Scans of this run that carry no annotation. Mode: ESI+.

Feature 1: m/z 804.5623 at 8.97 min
mz,intensity
184.074,100
804.561,31
621.492,26
146.983,21
745.486,21
622.496,12
746.490,11
599.510,7
185.077,5
86.098,4
600.513,3
623.499,3
747.494,2
313.277,2

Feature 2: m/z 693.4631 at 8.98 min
mz,intensity
693.461,100
691.519,20
184.074,15
505.357,14
437.221,13
211.093,10
311.295,10
216.925,6
506.353,6
447.294,6
226.953,5
690.508,4

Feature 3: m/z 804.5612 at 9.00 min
mz,intensity
184.075,100
804.561,40
621.492,36
745.486,30
146.983,26
622.495,15
746.491,13
599.510,8
86.098,5
185.078,5
747.490,4
623.496,4
313.276,3
600.514,3

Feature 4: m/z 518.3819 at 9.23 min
mz,intensity
361.196,100
417.260,49
473.321,37
362.200,27
418.263,20
305.133,19
474.325,10
306.135,3
249.068,3
419.263,2
451.381,2
475.335,2

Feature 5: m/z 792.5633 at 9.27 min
mz,intensity
184.075,100
651.542,28
652.545,15
185.079,7
653.553,5
146.982,4
789.630,4
790.576,4
86.098,3
605.554,3
125.000,2

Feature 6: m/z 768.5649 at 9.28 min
mz,intensity
184.075,100
627.544,82
628.548,37
146.982,20
629.544,10
185.077,10
625.522,6
239.242,6
729.495,5
766.556,5
710.519,5
586.519,5
728.534,5
626.527,5

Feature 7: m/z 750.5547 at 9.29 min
mz,intensity
146.983,100
695.471,60
571.475,51
184.075,45
549.492,36
696.473,14
572.479,13
387.293,13
550.496,10
86.098,9
361.280,8
164.993,7
748.533,7
164.008,6

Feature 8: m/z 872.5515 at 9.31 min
mz,intensity
804.562,100
805.563,51
745.487,37
621.493,32
746.491,20
622.498,19
146.983,17
806.569,14
599.509,7
184.074,6
747.485,5
807.578,3
600.514,3
754.540,3

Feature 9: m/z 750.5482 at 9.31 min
mz,intensity
146.983,100
695.470,64
571.475,58
549.495,46
184.074,44
696.478,20
387.293,16
572.482,13
550.499,7
86.096,7
439.229,7
361.277,7
164.992,5
388.298,5

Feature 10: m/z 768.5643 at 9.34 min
mz,intensity
184.075,100
627.542,98
628.544,52
146.983,14
629.548,13
754.547,8
625.523,8
226.955,8
765.526,7
709.519,6
766.550,6
185.080,6
164.009,6
626.535,6

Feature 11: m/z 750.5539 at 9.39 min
mz,intensity
146.982,100
695.471,92
571.477,68
184.074,54
549.494,48
572.484,20
696.474,18
550.498,10
387.291,10
86.097,10
747.165,9
747.514,8
748.540,8
164.008,6

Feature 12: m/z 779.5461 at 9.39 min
mz,intensity
184.075,100
146.982,12
721.488,9
597.491,8
575.510,4
185.078,4
722.488,3
598.496,3
86.097,2

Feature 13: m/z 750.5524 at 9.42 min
mz,intensity
146.983,100
571.476,58
695.472,56
184.074,46
549.493,44
572.478,13
696.472,13
747.165,9
86.098,8
387.294,8
550.498,8
747.507,6
164.009,5
164.994,5

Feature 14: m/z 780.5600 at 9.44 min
mz,intensity
184.074,100
780.560,25
146.982,24
721.486,17
597.492,16
575.510,8
722.489,7
598.495,6
185.077,5
86.097,4
576.513,3

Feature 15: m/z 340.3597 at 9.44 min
mz,intensity
340.361,100
88.075,17
338.343,7

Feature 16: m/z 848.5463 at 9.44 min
mz,intensity
780.559,100
781.565,51
721.486,31
146.983,30
597.493,20
722.491,19
575.516,10
782.566,10
184.073,9
598.493,8
780.455,6
846.567,5
576.511,4
783.564,4

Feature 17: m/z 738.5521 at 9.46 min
mz,intensity
184.075,100
361.276,42
185.077,17
186.079,16
378.278,12
203.182,11
597.538,11
601.535,10
362.283,7
735.568,7
293.282,6
280.304,6
146.984,5
735.487,5

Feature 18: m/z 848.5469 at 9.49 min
mz,intensity
780.559,100
781.565,52
721.486,38
146.983,36
597.492,25
722.489,15
575.511,14
782.561,14
598.499,10
86.098,7
184.074,5
576.509,4
599.500,4
723.487,4

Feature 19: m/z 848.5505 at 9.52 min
mz,intensity
780.561,100
781.562,52
146.983,34
721.489,31
597.494,20
722.491,14
782.569,13
575.513,11
598.496,9
184.075,7
845.081,6
576.511,5
723.496,5
86.096,4

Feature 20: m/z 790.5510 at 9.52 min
mz,intensity
184.075,100
649.524,13
164.009,13
146.983,11
790.548,11
787.050,8
747.505,8
651.540,7
650.530,7
185.078,6
729.494,6
780.560,5
120.968,5
788.632,5

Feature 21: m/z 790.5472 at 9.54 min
mz,intensity
184.075,100
164.009,17
790.549,14
649.527,13
787.050,12
146.983,11
729.489,9
651.542,9
185.077,8
747.501,7
787.551,6
650.530,6
627.542,6
788.560,6

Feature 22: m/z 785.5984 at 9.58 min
mz,intensity
184.075,100
782.568,11
146.983,11
723.493,6
185.078,5
599.499,5
598.496,4
783.575,4
781.564,3
577.515,3
722.489,2
576.512,2
785.595,2
86.097,2

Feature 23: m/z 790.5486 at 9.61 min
mz,intensity
184.074,100
649.524,28
790.546,25
164.009,24
146.983,22
729.495,19
788.564,16
747.502,15
787.051,15
650.529,13
730.497,10
787.556,9
627.542,8
120.967,8

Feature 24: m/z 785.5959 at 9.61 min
mz,intensity
184.075,100
146.983,12
782.569,11
723.494,6
185.078,6
599.498,5
598.497,4
783.573,3
722.488,3
781.563,3
785.596,3
577.516,3
576.514,3
729.492,2

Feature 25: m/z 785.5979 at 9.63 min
mz,intensity
184.074,100
146.983,12
782.568,11
185.078,6
723.493,5
599.499,5
598.495,4
783.572,3
785.599,3
781.565,3
722.492,3
576.513,3
577.517,2
86.097,2

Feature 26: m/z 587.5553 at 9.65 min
mz,intensity
587.555,100
585.446,1

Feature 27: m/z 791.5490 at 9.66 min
mz,intensity
184.074,100
649.524,53
164.010,43
146.982,34
747.502,29
729.488,24
791.550,19
650.529,18
788.566,17
627.542,17
120.966,16
748.507,15
730.499,14
780.559,12

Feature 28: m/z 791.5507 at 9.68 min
mz,intensity
184.074,100
649.523,52
164.009,40
747.498,29
146.982,28
729.492,26
650.528,19
788.563,18
791.545,18
120.967,15
627.542,15
730.495,14
789.571,11
780.560,11

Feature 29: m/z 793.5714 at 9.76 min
mz,intensity
184.075,100
649.523,58
164.010,56
790.543,49
747.501,33
791.549,31
650.529,27
146.983,26
780.561,21
120.966,20
748.509,20
627.544,18
651.532,10
341.308,10

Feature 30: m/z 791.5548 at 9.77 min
mz,intensity
184.075,100
649.524,43
146.983,38
729.490,35
164.010,34
747.500,33
788.567,24
791.550,21
730.492,20
650.528,20
789.567,19
627.543,17
780.557,17
748.506,15

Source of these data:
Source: Mus musculus
MS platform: impact
Preparation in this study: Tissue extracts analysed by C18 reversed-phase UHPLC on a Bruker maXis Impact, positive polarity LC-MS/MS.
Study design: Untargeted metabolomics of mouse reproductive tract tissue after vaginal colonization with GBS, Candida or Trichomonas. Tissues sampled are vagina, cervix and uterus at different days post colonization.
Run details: method: C18 RP-UHPLC positive maXis Impact; material: cervix
